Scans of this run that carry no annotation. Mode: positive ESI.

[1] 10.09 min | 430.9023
|m/z|Int.|
|-----|-----|
|90.9727|9|
|115.8361|11|
|157.9240|10|
|158.9597|100|
|160.9605|10|
|184.8812|11|
|201.0329|8|
|224.0816|11|
|226.9454|45|
|259.0444|10|
|260.1533|11|
|282.8744|9|
|296.1401|8|
|300.8748|17|
|301.8779|10|
|302.1294|8|
|326.0320|7|
|366.1070|10|
|428.3047|11|
|428.4323|13|
|429.2621|12|
|429.3098|36|

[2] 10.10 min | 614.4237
|m/z|Int.|
|-----|-----|
|135.0567|14|
|158.9556|23|
|173.0723|12|
|174.9364|12|
|213.1625|12|
|217.2358|12|
|258.8812|15|
|278.8344|14|
|359.0623|17|
|360.8738|12|
|362.8564|16|
|385.0672|15|
|411.1135|12|
|413.2214|15|
|502.2934|27|
|548.4042|14|
|564.7762|12|
|577.2623|15|
|611.3807|13|
|612.5526|14|
|612.8923|17|
|614.4230|100|

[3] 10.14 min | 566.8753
|m/z|Int.|
|-----|-----|
|125.8482|7|
|158.9598|44|
|160.0684|6|
|226.9447|100|
|227.9489|12|
|246.8908|6|
|274.1709|7|
|276.1042|6|
|286.1764|7|
|288.1860|10|
|297.1816|6|
|314.0903|7|
|362.9078|6|
|370.8108|7|
|404.8101|6|
|436.3528|6|
|459.4529|9|
|487.8163|8|
|532.3419|6|
|563.7935|6|
|564.4218|11|
|565.0552|6|

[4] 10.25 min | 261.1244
|m/z|Int.|
|-----|-----|
|59.9624|6|
|71.9051|7|
|117.0466|7|
|133.0361|7|
|146.0769|6|
|158.0490|7|
|159.0620|10|
|162.0500|8|
|175.0565|100|
|186.0878|7|
|188.0656|25|
|188.8456|6|
|189.0727|11|
|190.0831|6|
|205.1857|7|
|216.2051|7|
|226.0121|6|
|230.0549|6|
|247.1360|7|
|248.1234|16|
|259.1372|7|
|261.1240|18|

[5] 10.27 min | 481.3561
|m/z|Int.|
|-----|-----|
|50.9436|13|
|139.0735|14|
|139.9098|14|
|158.8477|15|
|164.1329|14|
|175.9428|15|
|207.1678|14|
|231.9141|15|
|232.9239|15|
|240.9019|15|
|263.1891|98|
|293.0812|16|
|310.3053|18|
|311.2239|16|
|312.1670|29|
|313.1738|75|
|315.1735|14|
|322.8541|17|
|334.8359|14|
|372.1679|15|
|461.8051|14|
|481.3543|100|

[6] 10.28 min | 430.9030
|m/z|Int.|
|-----|-----|
|53.9612|12|
|86.8654|10|
|90.9741|27|
|103.8578|14|
|121.9341|12|
|123.0723|12|
|134.0945|15|
|158.9598|100|
|189.0862|15|
|223.1268|10|
|226.9433|44|
|227.0210|18|
|227.9523|10|
|267.1063|11|
|312.2845|16|
|314.2913|12|
|330.9275|11|
|344.8385|10|
|347.9482|11|
|355.1870|12|
|428.3335|13|
|429.3179|20|

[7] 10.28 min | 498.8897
|m/z|Int.|
|-----|-----|
|57.0747|8|
|90.9736|8|
|146.0457|9|
|158.9592|100|
|160.9645|9|
|208.0305|8|
|222.8981|9|
|225.8088|10|
|225.9792|9|
|226.9454|93|
|227.9531|19|
|243.1485|9|
|244.9133|8|
|300.8826|11|
|322.8482|15|
|376.1539|8|
|388.2352|8|
|403.2549|8|
|416.8765|10|
|496.3129|13|
|496.4700|8|
|497.3401|13|

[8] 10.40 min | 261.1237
|m/z|Int.|
|-----|-----|
|72.9427|8|
|87.9644|9|
|104.0505|12|
|118.1186|9|
|121.0878|9|
|146.0521|19|
|147.0632|25|
|148.0597|8|
|153.8316|12|
|157.2075|10|
|159.0408|9|
|175.0583|100|
|176.0596|32|
|186.1981|9|
|188.0667|27|
|189.0682|18|
|200.1033|10|
|234.1107|9|
|235.1147|10|
|238.9948|9|
|246.1226|8|
|261.1243|20|

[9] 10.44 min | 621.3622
|m/z|Int.|
|-----|-----|
|66.9651|4|
|176.2278|5|
|199.9261|6|
|211.0623|5|
|263.1883|16|
|271.1852|5|
|282.7306|4|
|313.1717|86|
|313.9035|6|
|313.9634|5|
|314.1742|52|
|314.8381|5|
|328.2121|4|
|420.8782|6|
|427.8397|5|
|458.1662|5|
|475.7970|5|
|553.1703|5|
|553.3740|100|
|554.3778|32|
|555.3870|8|
|619.1868|5|

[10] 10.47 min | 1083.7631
|m/z|Int.|
|-----|-----|
|193.9140|2|
|212.8287|2|
|260.1661|2|
|264.1531|3|
|265.9438|2|
|275.9555|2|
|313.1715|4|
|336.8845|2|
|430.2169|2|
|534.4044|3|
|535.3413|4|
|547.3893|2|
|552.4221|3|
|553.2265|3|
|553.3742|100|
|553.4935|3|
|554.0268|2|
|554.3793|32|
|555.3769|12|
|556.3741|3|
|556.4171|3|
|569.3645|4|

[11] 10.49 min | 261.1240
|m/z|Int.|
|-----|-----|
|58.9441|8|
|81.0165|8|
|98.0842|9|
|134.0622|8|
|141.9192|11|
|147.0641|15|
|150.9587|10|
|158.0565|12|
|161.0413|8|
|161.8677|9|
|164.0514|9|
|175.0578|100|
|176.0008|8|
|176.0651|23|
|188.0670|13|
|189.0667|16|
|195.8355|8|
|236.1130|8|
|244.1016|8|
|245.1157|8|
|248.1171|13|
|261.1216|26|

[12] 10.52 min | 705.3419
|m/z|Int.|
|-----|-----|
|117.9954|4|
|158.9588|11|
|226.9451|52|
|227.1169|3|
|227.9496|5|
|294.9289|8|
|313.1896|3|
|329.2471|4|
|362.9163|14|
|430.9038|7|
|522.7117|4|
|553.3830|4|
|554.3602|8|
|561.4722|4|
|567.7108|3|
|568.5594|3|
|569.3719|100|
|570.0639|3|
|570.3733|31|
|571.3655|17|
|572.3782|8|
|703.4374|5|

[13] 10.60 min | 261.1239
|m/z|Int.|
|-----|-----|
|121.1250|6|
|130.0645|8|
|133.0485|8|
|146.0553|10|
|147.0615|10|
|158.0591|11|
|159.0634|8|
|160.0659|10|
|163.1406|7|
|173.0997|12|
|175.0561|100|
|176.0638|23|
|188.0653|18|
|189.0670|16|
|220.1006|9|
|230.1515|7|
|232.1019|7|
|243.1082|8|
|247.1219|18|
|248.1241|7|
|259.1245|9|
|261.1240|28|

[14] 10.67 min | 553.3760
|m/z|Int.|
|-----|-----|
|63.9893|2|
|141.9855|2|
|181.0208|2|
|208.7971|2|
|216.9098|4|
|239.8781|3|
|240.7322|3|
|259.9897|3|
|263.1899|8|
|281.9952|3|
|295.2030|3|
|312.1662|4|
|313.1722|100|
|314.1751|15|
|315.1722|5|
|316.1692|2|
|344.1260|3|
|362.9209|3|
|390.8498|2|
|513.3497|2|
|551.6160|2|
|553.3746|18|

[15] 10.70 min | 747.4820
|m/z|Int.|
|-----|-----|
|122.0967|8|
|129.9828|8|
|217.1014|11|
|226.9454|14|
|250.1739|7|
|251.0833|13|
|252.0884|8|
|313.1780|11|
|352.8853|7|
|362.9180|12|
|379.1534|7|
|382.2309|7|
|395.2268|8|
|404.9142|7|
|528.6036|11|
|575.8343|7|
|685.4958|8|
|688.4660|12|
|689.4728|7|
|744.5187|39|
|745.5168|35|
|747.4769|100|

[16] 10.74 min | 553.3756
|m/z|Int.|
|-----|-----|
|133.1770|9|
|187.8902|6|
|189.9022|6|
|208.0448|7|
|263.1926|14|
|276.2464|7|
|277.0635|9|
|288.2050|7|
|296.1919|7|
|308.7970|9|
|312.1766|6|
|313.1725|100|
|314.1760|40|
|315.1663|11|
|316.1700|7|
|430.2169|8|
|466.2397|6|
|490.3544|7|
|492.7755|7|
|550.6115|8|
|551.3404|7|
|553.3732|56|

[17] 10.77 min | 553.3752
|m/z|Int.|
|-----|-----|
|141.9523|5|
|204.9636|5|
|207.8297|6|
|241.2108|6|
|258.1456|6|
|263.1872|9|
|265.1983|7|
|268.1639|5|
|270.1762|7|
|286.1776|5|
|300.1929|6|
|312.1631|6|
|313.1714|100|
|314.1727|12|
|316.1807|5|
|338.6831|7|
|360.8284|6|
|453.9229|7|
|518.8082|6|
|551.3445|6|
|551.6230|5|
|553.3719|34|

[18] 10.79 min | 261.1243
|m/z|Int.|
|-----|-----|
|59.9347|10|
|89.8926|9|
|94.9635|9|
|102.0475|9|
|119.0716|9|
|130.0577|8|
|131.0691|10|
|147.0610|27|
|174.0562|10|
|175.0566|100|
|176.0600|20|
|188.0641|34|
|197.1068|12|
|199.0244|10|
|202.0806|10|
|215.1973|9|
|230.8733|9|
|232.1110|10|
|246.1236|13|
|247.1219|9|
|248.1258|19|
|261.1245|37|

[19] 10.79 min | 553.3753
|m/z|Int.|
|-----|-----|
|90.9765|6|
|171.0593|6|
|226.9438|8|
|258.1424|6|
|262.1300|9|
|276.1538|6|
|288.1915|7|
|294.0422|7|
|298.2627|7|
|312.1628|7|
|313.1732|100|
|313.3364|8|
|314.1753|32|
|316.1707|8|
|347.1917|6|
|347.3288|6|
|353.8799|7|
|388.1568|8|
|416.8765|6|
|541.8886|6|
|551.3527|16|
|553.3713|30|

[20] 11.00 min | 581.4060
|m/z|Int.|
|-----|-----|
|226.9451|17|
|229.9856|8|
|242.9140|11|
|257.8836|8|
|263.1933|11|
|291.2174|8|
|306.3516|8|
|308.9029|8|
|312.8578|8|
|313.1720|100|
|314.1737|19|
|330.8811|15|
|341.2019|74|
|342.2047|39|
|343.2050|13|
|344.2068|13|
|345.1452|8|
|398.8595|10|
|399.8589|9|
|577.4152|10|
|578.4271|10|
|581.4034|69|

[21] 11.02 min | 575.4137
|m/z|Int.|
|-----|-----|
|158.9595|1|
|226.9520|2|
|244.9165|1|
|265.9601|1|
|298.9054|2|
|313.6710|1|
|327.0492|1|
|330.8742|1|
|351.1732|3|
|361.1005|1|
|430.6832|1|
|459.8410|1|
|463.2896|19|
|464.2946|5|
|479.5835|1|
|488.9856|2|
|504.3719|1|
|537.9370|1|
|540.1259|1|
|567.0617|1|
|571.4372|1|
|575.4124|100|

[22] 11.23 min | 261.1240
|m/z|Int.|
|-----|-----|
|105.0633|11|
|107.0585|14|
|122.9531|11|
|131.0668|10|
|135.0937|10|
|146.0529|20|
|159.0607|13|
|160.0785|11|
|172.1093|11|
|174.0745|13|
|175.0074|11|
|175.0578|100|
|176.0604|37|
|188.0662|25|
|216.1730|15|
|218.1104|10|
|245.0956|10|
|245.1174|12|
|248.1206|24|
|249.2812|13|
|259.1853|12|
|261.1227|43|

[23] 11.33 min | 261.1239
|m/z|Int.|
|-----|-----|
|54.0563|9|
|72.0215|12|
|146.0565|9|
|147.0615|34|
|164.9877|10|
|170.0566|9|
|171.0593|9|
|173.1101|8|
|175.0580|100|
|176.0246|9|
|176.0630|13|
|177.0712|7|
|188.0637|16|
|189.2258|8|
|190.0804|9|
|193.0840|8|
|211.8577|12|
|235.1238|8|
|243.0895|13|
|246.1147|8|
|248.1297|15|
|261.1252|41|

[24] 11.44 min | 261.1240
|m/z|Int.|
|-----|-----|
|97.9562|10|
|107.0832|9|
|115.8468|8|
|128.0489|6|
|129.0593|7|
|146.0569|15|
|147.0662|7|
|159.0394|7|
|162.0490|7|
|167.0636|6|
|174.0468|9|
|175.0588|100|
|176.0610|32|
|185.8075|7|
|188.0630|17|
|189.0761|9|
|234.1062|8|
|245.0970|7|
|246.1195|9|
|248.1226|8|
|259.0348|6|
|261.1254|22|

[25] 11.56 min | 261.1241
|m/z|Int.|
|-----|-----|
|48.9448|12|
|124.1448|14|
|130.0010|13|
|136.9984|11|
|141.9405|12|
|144.0407|13|
|146.0540|11|
|161.0514|13|
|162.0449|12|
|175.0571|100|
|176.0613|33|
|189.0726|25|
|192.9375|11|
|208.8345|12|
|231.1000|12|
|233.1000|14|
|234.1221|13|
|245.1048|11|
|246.1101|23|
|246.1569|14|
|248.1225|29|
|249.1399|22|

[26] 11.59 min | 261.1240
|m/z|Int.|
|-----|-----|
|109.0620|8|
|119.0673|7|
|120.0808|8|
|128.9599|7|
|138.0270|8|
|145.9255|7|
|146.0544|7|
|147.0628|16|
|158.0615|10|
|160.8495|7|
|173.0840|8|
|175.0581|100|
|176.0603|27|
|188.0650|9|
|189.0753|7|
|194.1024|8|
|245.1126|10|
|246.1288|8|
|246.9752|8|
|247.1409|10|
|248.1250|9|
|261.1239|16|

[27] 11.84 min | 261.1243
|m/z|Int.|
|-----|-----|
|73.1059|14|
|110.0927|15|
|147.0642|20|
|148.0657|11|
|158.0615|12|
|160.0911|10|
|162.0702|11|
|175.0563|100|
|176.0602|30|
|186.1167|12|
|188.0660|12|
|190.0785|12|
|201.1345|12|
|216.0735|12|
|231.1091|12|
|244.0923|10|
|244.1171|11|
|245.1126|10|
|247.1156|11|
|258.1392|11|
|259.1789|14|
|261.1242|50|

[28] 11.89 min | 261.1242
|m/z|Int.|
|-----|-----|
|85.8764|15|
|93.0408|19|
|97.8617|21|
|109.9550|16|
|145.0834|14|
|146.0673|14|
|147.0609|36|
|148.0654|14|
|154.0957|17|
|160.0080|16|
|163.0567|17|
|175.0585|100|
|176.0625|28|
|188.0670|15|
|189.0657|13|
|190.0804|15|
|191.9415|13|
|200.0893|14|
|245.2029|13|
|248.1269|15|
|259.2013|14|
|261.1278|33|

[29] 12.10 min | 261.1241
|m/z|Int.|
|-----|-----|
|80.1149|14|
|121.9319|11|
|134.0576|11|
|134.8210|10|
|138.0550|10|
|146.0566|14|
|147.0654|36|
|149.0707|12|
|159.0684|10|
|164.8216|13|
|172.0727|21|
|175.0567|100|
|176.0593|9|
|188.0677|22|
|189.0644|12|
|197.0789|13|
|230.0912|13|
|230.1153|10|
|236.1222|13|
|245.1157|16|
|252.2325|10|
|261.1260|14|

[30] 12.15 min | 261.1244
|m/z|Int.|
|-----|-----|
|76.8988|24|
|87.1010|24|
|95.0197|24|
|98.0566|21|
|121.9604|21|
|130.0622|24|
|133.0416|22|
|146.0505|23|
|162.0510|24|
|174.9995|23|
|175.0576|100|
|176.0615|78|
|184.0736|22|
|188.0642|33|
|189.0672|20|
|204.9693|22|
|231.1937|21|
|242.1446|23|
|243.7661|25|
|245.1122|22|
|248.1108|22|
|261.1256|59|

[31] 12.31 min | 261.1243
|m/z|Int.|
|-----|-----|
|47.9880|12|
|48.0128|9|
|79.0963|9|
|79.9014|11|
|132.8421|11|
|151.1861|9|
|154.9462|12|
|159.0637|11|
|175.0583|100|
|175.8320|11|
|176.0577|28|
|188.0674|11|
|189.0671|11|
|204.1556|12|
|233.0982|11|
|242.1477|10|
|245.1124|12|
|247.1190|10|
|248.0548|12|
|248.1269|12|
|248.9955|9|
|261.1227|34|

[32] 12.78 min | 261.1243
|m/z|Int.|
|-----|-----|
|92.1050|18|
|132.0798|18|
|133.0439|22|
|144.0765|16|
|147.0621|34|
|147.1028|22|
|148.8571|19|
|160.0659|18|
|160.0986|17|
|175.0585|100|
|176.0600|21|
|177.0672|20|
|181.8889|25|
|188.0645|54|
|200.0977|20|
|234.1306|19|
|245.1186|25|
|247.1180|22|
|248.1219|23|
|259.1148|17|
|259.1917|19|
|261.1217|94|

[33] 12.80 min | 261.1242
|m/z|Int.|
|-----|-----|
|93.9910|15|
|95.0604|13|
|114.0916|17|
|115.0539|15|
|118.0580|11|
|119.0608|14|
|130.0600|14|
|147.0645|13|
|153.8686|12|
|174.0535|25|
|175.0580|100|
|176.0606|25|
|186.9398|14|
|188.0631|33|
|189.0688|14|
|219.0955|14|
|245.1071|31|
|247.1253|11|
|248.1249|34|
|250.0449|18|
|252.2325|12|
|261.1245|42|

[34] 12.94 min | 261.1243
|m/z|Int.|
|-----|-----|
|96.0637|12|
|109.8799|13|
|127.9499|13|
|146.0563|15|
|147.0594|12|
|172.0336|15|
|175.0577|100|
|176.0592|14|
|186.0462|13|
|188.0660|26|
|189.0741|14|
|189.8474|14|
|189.9817|13|
|219.1073|16|
|224.9966|13|
|234.1123|17|
|244.1233|14|
|247.1159|13|
|247.1378|13|
|248.1221|18|
|249.1399|13|
|261.1226|43|

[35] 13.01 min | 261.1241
|m/z|Int.|
|-----|-----|
|51.9265|18|
|66.8984|14|
|78.0402|17|
|89.9700|14|
|141.0792|22|
|144.0765|25|
|146.0609|22|
|147.0618|16|
|154.1080|20|
|159.0609|14|
|175.0591|100|
|176.0604|18|
|177.0685|20|
|187.0513|17|
|188.0674|36|
|190.0776|15|
|210.0954|15|
|223.1238|17|
|245.0999|17|
|248.1270|20|
|249.1231|19|
|261.1235|66|

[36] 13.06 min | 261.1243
|m/z|Int.|
|-----|-----|
|93.8580|25|
|128.0467|16|
|133.0485|35|
|146.0579|23|
|147.0673|20|
|172.0649|14|
|175.0564|100|
|175.0837|14|
|176.0628|54|
|188.0634|21|
|189.0698|13|
|202.8249|21|
|215.1535|17|
|222.1278|24|
|244.1016|16|
|245.1033|14|
|246.1124|18|
|247.1298|14|
|248.1278|20|
|249.0740|19|
|258.1104|17|
|261.1208|36|

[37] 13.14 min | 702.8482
|m/z|Int.|
|-----|-----|
|73.9827|2|
|106.9042|2|
|133.1151|2|
|136.9844|2|
|146.1130|2|
|158.9601|10|
|226.9453|100|
|227.9472|8|
|277.0934|2|
|294.9306|18|
|295.9331|3|
|362.9163|38|
|363.9233|6|
|397.2651|4|
|430.9020|16|
|567.7866|2|
|610.8455|2|
|637.4510|3|
|659.3489|2|

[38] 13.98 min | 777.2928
|m/z|Int.|
|-----|-----|
|339.2118|26|
|344.9954|24|
|387.0509|17|
|404.9969|82|
|406.0014|20|
|421.0293|100|
|422.0335|42|
|423.0287|44|
|424.0312|19|
|439.0346|23|
|440.0475|16|
|442.0396|17|
|448.8307|16|
|463.0739|66|
|464.0759|34|
|465.0718|17|
|515.0665|33|
|515.1042|16|
|523.7491|17|
|552.6839|18|
|555.9479|19|
|588.3930|19|

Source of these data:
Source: Pseudomonas aeruginosa
MS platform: maXis
Study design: Crude extracts of Pseudomonas aeruginosa clinical isolates were profiled by LC-MS, with PAO1 reference strain runs and blanks included.
Run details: extract: crude extract; strain: clinical isolate; method: maXis
Study: Pseudomonas aeruginosa clinic isolates crude extraction Dataset
